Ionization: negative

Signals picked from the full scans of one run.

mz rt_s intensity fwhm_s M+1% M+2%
305.794 130 2.2e1 9 - -
513.148 131 2.0e1 4 - -
137.010 131 1.9e1 36 - -
135.045 132 1.7e2 3 - -
415.026 133 5.4e1 3 - -
777.238 135 2.4e2 4 - -
248.940 136 3.2e1 18 - -
309.118 136 2.7e1 3 - -
687.202 137 3.0e1 7 - -
246.940 139 2.6e1 7 - -
304.788 139 2.2e1 14 - -
156.896 141 5.8e1 212 - -
819.246 143 7.2e1 4 - -
821.261 143 5.1e1 8 - -
250.942 144 3.5e1 8 - -
302.792 144 2.5e1 15 - -
158.894 145 3.8e1 60 - -
246.937 145 2.8e1 8 - -
247.940 147 2.2e1 8 - -
161.892 148 3.5e1 4 - -
250.947 150 2.6e1 13 - -
164.072 151 1.6e2 6 - -
308.786 152 2.0e1 15 - -
137.008 156 1.9e1 23 - -
167.033 157 1.2e2 4 - -
322.095 158 6.5e1 3 - -
304.791 160 2.0e1 9 - -
727.199 161 1.9e2 5 28 -
514.224 164 4.3e1 6 - -
306.786 165 1.8e1 10 - -
146.900 167 3.0e1 37 - -
246.944 167 2.4e1 4 - -
478.088 169 2.7e3 3 - -
250.948 169 3.2e1 6 - -
304.785 169 2.9e1 11 - -
308.783 171 2.0e1 10 - -
137.013 172 1.9e1 7 - -
190.888 174 1.8e1 26 - -
727.199 175 1.2e3 3 34 -
250.944 175 2.9e1 18 - -
306.788 181 2.2e1 10 - -
306.078 182 2.8e2 4 - -
158.892 183 3.7e1 13 - -
420.048 185 4.3e2 3 - -
436.045 185 1.8e2 4 - -
448.020 186 2.8e1 7 - -
285.062 190 4.7e2 4 - -
250.942 194 2.9e1 8 - -
246.935 194 2.4e1 9 - -
164.896 195 4.4e1 67 - -
861.259 198 1.1e2 4 - -
494.111 201 2.7e3 3 23 -
594.038 201 3.4e2 3 - -
548.031 201 2.5e2 6 - -
619.993 201 2.5e2 3 - -
596.032 201 1.8e2 5 - -
617.995 201 1.7e2 3 - -
696.956 201 2.8e1 5 - -
447.054 202 2.2e3 3 - -
493.111 202 1.8e3 7 - -
587.026 202 5.3e1 6 - -
285.065 203 1.5e2 6 - -
146.898 205 2.9e1 54 - -
144.898 206 2.5e1 97 - -
304.788 207 2.0e1 10 - -
248.944 208 2.7e1 7 - -
811.129 211 2.1e2 3 - -
755.209 212 7.8e3 4 27 8
859.136 212 1.9e2 3 - -
881.090 212 1.6e2 3 - -
879.092 212 8.1e1 4 - -
756.713 212 5.2e1 3 - -
248.941 212 3.3e1 37 - -
609.149 214 1.7e2 4 - -
302.788 215 2.2e1 19 - -
246.935 215 1.9e1 8 - -
304.791 218 2.3e1 17 - -
146.903 221 3.1e1 12 - -
1133.317 222 5.5e2 4 52 21
739.216 223 2.2e4 4 36 7
841.145 223 8.3e2 4 - -
843.145 223 4.3e2 5 - -
887.126 223 2.6e2 4 - -
839.142 223 2.2e2 5 - -
137.009 224 2.0e1 20 - -
385.117 228 2.5e2 3 - -
769.222 228 1.8e2 3 - -
772.218 228 2.9e1 5 - -
304.784 229 2.0e1 19 - -
468.154 231 1.4e2 3 - -
232.075 232 1.3e2 4 - -
903.265 232 2.0e1 5 - -
1175.331 233 4.2e1 4 - -
308.783 233 1.9e1 7 - -
164.898 235 4.5e1 33 - -
385.116 236 4.4e2 6 - -
771.236 236 2.7e1 5 - -
116.930 237 1.8e1 16 - -
609.151 238 1.6e4 8 19 6
711.075 238 7.9e2 6 35 54
